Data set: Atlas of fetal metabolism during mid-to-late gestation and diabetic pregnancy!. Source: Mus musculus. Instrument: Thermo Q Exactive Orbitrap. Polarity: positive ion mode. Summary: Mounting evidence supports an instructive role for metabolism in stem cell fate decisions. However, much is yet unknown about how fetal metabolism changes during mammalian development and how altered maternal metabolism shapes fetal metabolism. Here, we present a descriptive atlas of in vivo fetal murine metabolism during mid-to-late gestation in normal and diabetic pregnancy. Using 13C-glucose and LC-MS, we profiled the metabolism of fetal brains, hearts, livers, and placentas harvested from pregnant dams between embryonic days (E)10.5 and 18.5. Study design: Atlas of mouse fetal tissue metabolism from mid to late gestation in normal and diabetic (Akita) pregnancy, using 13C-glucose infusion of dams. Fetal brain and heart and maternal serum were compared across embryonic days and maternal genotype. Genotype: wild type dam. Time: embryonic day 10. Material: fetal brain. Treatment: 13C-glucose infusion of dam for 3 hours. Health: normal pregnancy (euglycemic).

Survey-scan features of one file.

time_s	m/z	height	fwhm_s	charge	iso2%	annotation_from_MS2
82	590.3596	1.7e6	12	1	-
82	518.3385	7.3e5	12	-	-
85	504.3229	8.4e7	17	1	5
85	487.2956	2.5e6	20	1	-
85	532.3541	2.1e6	12	1	-
85	389.2530	1.1e6	17	3	-
85	812.5429	6.7e5	15	-	-
85	990.6120	5.3e5	12	-	-
85	788.5434	4.6e5	17	1	-
85	672.3414	4.2e5	20	-	-
85	876.5592	3.9e5	15	-	-
85	384.5812	3.3e5	23	-	-
85	840.5730	3.3e5	12	-	-
85	762.5288	3.1e5	15	-	-
88	654.3307	1.8e7	14	1	8
88	638.3358	7.0e6	14	1	7
88	256.8501	2.0e6	17	3	-
88	904.5887	1.9e6	20	1	24
88	294.8603	1.4e6	14	3	-
88	351.2424	1.2e6	14	3	-
88	834.5984	1.2e6	23	1	-
88	830.5680	1.1e6	23	1	-
88	637.3028	1.1e6	14	1	-
88	742.6352	1.1e6	17	1	-
88	680.4791	1.1e6	14	1	-
88	836.6131	1.1e6	23	1	-
88	72.7028	1.0e6	12	-	-
88	441.7867	1.0e6	17	2	-
88	359.3146	9.4e5	38	-	-
88	801.5513	9.2e5	12	1	-
88	766.5363	8.9e5	26	1	-
88	531.4068	8.4e5	20	1	-
88	621.3089	8.2e5	17	1	-
88	836.5424	8.0e5	23	1	-
88	740.5201	7.1e5	29	1	-
88	764.5202	6.8e5	23	1	-
88	790.5346	6.0e5	17	1	-
88	724.5258	6.0e5	26	1	-
88	527.3360	5.4e5	20	-	-
88	290.1886	5.2e5	17	-	-
88	973.5854	5.2e5	17	-	-
88	557.5032	4.7e5	17	-	-
88	434.7797	4.6e5	17	2	-
88	362.9860	4.3e5	23	-	-
88	728.5215	4.1e5	29	-	-
88	792.5510	3.9e5	29	1	-
88	70.9256	3.8e5	14	-	-
88	544.3628	3.8e5	23	-	-
88	445.6352	3.5e5	14	-	-
88	72.8143	3.2e5	12	-	-
88	334.4781	3.1e5	12	-	-
88	628.1939	2.9e5	20	-	-
88	854.5686	2.6e5	12	-	-
88	509.2781	2.2e5	17	-	-
91	502.3154	2.6e7	23	1	-
91	760.5832	1.5e7	29	1	16	PC 34:1, C42H82NO8P [M+H]+
91	758.5677	1.3e7	26	1	-
91	732.5521	1.3e7	29	1	-
91	782.5676	7.8e6	26	1	-
91	768.5678	7.5e6	17	1	15
91	338.3409	6.8e6	29	1	3
91	784.5829	6.3e6	26	1	-
91	734.5669	6.0e6	29	1	21
91	786.5991	4.5e6	26	1	21	PC 36:2, C44H84NO8P [M+H]+
91	808.5828	4.2e6	23	1	-
91	706.5366	4.0e6	23	1	16
91	485.2888	3.9e6	26	1	-
91	806.5676	3.8e6	20	1	-
91	756.5520	3.3e6	26	1	-
91	730.5366	3.2e6	20	1	-
91	918.5756	3.1e6	17	1	18
91	810.5982	3.1e6	26	1	29
91	310.3096	2.9e6	31	1	-
91	376.3414	2.3e6	35	1	-
91	902.5779	2.3e6	20	1	-
91	384.7712	2.1e6	20	2	-
91	780.5523	1.7e6	23	1	-
91	450.3782	1.5e6	23	1	-
91	419.3148	1.3e6	23	1	-
91	832.5822	1.1e6	23	1	-
91	84.5086	8.0e5	23	-	-
91	714.6041	7.3e5	26	1	-
91	84.2847	7.0e5	23	-	-
91	81.3941	6.8e5	26	-	-
91	764.5951	6.5e5	23	1	43
91	327.3362	6.4e5	65	-	-
91	750.5399	6.1e5	23	1	-
91	391.2836	5.7e5	23	-	-
91	526.3605	5.6e5	17	2	-
91	738.5764	4.9e5	23	1	50
91	599.3898	4.7e5	23	-	-
91	467.2779	4.7e5	20	-	-
91	355.3675	4.7e5	31	-	-
91	748.5255	4.5e5	26	-	-
91	746.5666	4.5e5	28	-	-
91	718.5369	4.3e5	23	1	-
91	86.9513	4.3e5	23	-	-
91	438.3781	4.3e5	23	-	-
91	744.5525	4.1e5	32	1	-
91	716.5208	3.8e5	17	-	-
91	742.5368	3.7e5	26	-	-
91	583.3769	3.7e5	20	-	-
91	81.5055	3.6e5	17	-	-
91	804.5521	3.4e5	26	-	-
91	84.3961	3.3e5	32	-	-
91	702.2129	3.2e5	12	-	-
91	794.6024	3.2e5	23	-	-
91	84.6201	3.2e5	26	-	-
91	663.4520	3.0e5	17	-	-
91	87.1752	2.7e5	17	-	-
91	570.4561	2.7e5	26	-	-
91	540.4254	2.7e5	20	-	-
91	433.3306	2.4e5	12	-	-
91	350.2062	2.4e5	12	-	-
91	78.5034	2.3e5	11	-	-
93	619.6124	6.2e6	26	1	10	C40H79N2O2+
93	452.3208	5.5e6	20	1	-
93	591.5809	2.7e6	23	1	-
93	282.1555	2.6e6	17	1	-
93	704.5208	1.7e6	29	1	-
93	300.1982	1.4e6	26	2	-
93	293.1903	1.0e6	26	2	-
93	766.5575	9.6e5	14	1	-
93	282.2476	9.4e5	20	-	-
93	279.1589	8.4e5	26	-	-
93	754.5367	6.9e5	20	1	-
93	336.3255	6.3e5	17	-	-
93	312.3251	6.0e5	26	-	-
93	379.2471	5.5e5	23	-	-
93	297.2417	5.2e5	20	-	-
93	392.3150	5.1e5	17	-	-
93	422.3467	5.1e5	23	-	-
93	373.2941	4.7e5	14	-	-
93	263.6839	4.5e5	17	-	-
93	482.4042	3.8e5	28	-	-
93	916.5604	3.8e5	23	-	-
93	85.3957	3.6e5	17	-	-
93	752.5566	3.3e5	35	-	-
93	718.5723	3.1e5	28	-	-
93	554.1756	3.1e5	23	-	-
93	355.2838	3.0e5	28	-	-
93	364.3414	2.8e5	17	-	-
93	337.2002	2.8e5	28	-	-
93	526.4304	2.8e5	11	-	-
93	710.5482	2.7e5	23	-	-
93	403.3408	2.7e5	14	-	-
96	282.2783	5.2e8	28	1	2
96	563.5498	2.2e8	26	1	9
96	561.5344	5.1e7	26	1	-
96	299.3050	2.7e7	28	1	2	C18H39N2O+
96	297.2893	1.7e7	28	1	-
96	284.2940	1.4e7	31	1	2
96	559.5188	3.9e6	26	1	-
96	265.2520	2.6e6	28	1	-
96	466.1745	1.5e6	20	1	-
96	468.1903	1.4e6	20	1	-
96	390.3203	1.2e6	23	-	-
96	593.5974	1.1e6	23	1	-
96	280.3141	1.1e6	17	-	-
96	280.2790	9.7e5	20	-	-
96	70.5689	9.4e5	28	-	-
96	247.2416	8.9e5	26	-	-
96	245.2259	8.9e5	28	-	-
96	563.2024	8.0e5	23	1	-
96	617.5967	7.6e5	26	1	-
96	271.2262	7.5e5	14	-	-
96	451.1633	7.5e5	20	-	-
96	280.2765	7.0e5	28	-	-
96	746.6038	7.0e5	23	1	-
96	288.2528	5.6e5	23	-	-
96	325.3207	5.5e5	34	-	-
96	394.3519	4.9e5	32	-	-
96	362.7582	4.8e5	23	-	-
96	140.8856	4.8e5	23	-	-
96	83.0851	4.6e5	28	-	-
96	350.3259	4.3e5	20	-	-
96	564.6995	4.2e5	17	-	-
96	375.3098	4.0e5	26	-	-
96	286.2368	3.8e5	20	-	-
96	301.3207	3.7e5	34	-	-
96	331.2837	3.6e5	26	-	-
96	444.3312	3.3e5	26	-	-
96	280.2834	3.3e5	14	-	-
96	744.5880	3.2e5	23	-	-
96	313.2366	3.2e5	20	-	-
96	72.0440	3.1e5	26	-	-
96	432.2371	3.1e5	35	-	-
96	392.3362	3.0e5	14	-	-
96	336.3101	3.0e5	17	-	-
96	400.3050	2.9e5	20	-	-
96	270.2786	2.8e5	17	-	-
96	149.0230	2.6e5	31	-	-
96	81.6180	2.6e5	20	-	-
96	408.3673	2.4e5	14	-	-
96	304.2478	2.4e5	14	-	-
96	279.2313	2.3e5	17	-	-
96	352.3201	2.3e5	23	-	-
99	280.2631	1.4e8	28	1	2
99	537.5344	2.9e7	23	1	6	C34H69N2O2+
99	404.2061	2.8e7	23	1	4	C22H30NO6+
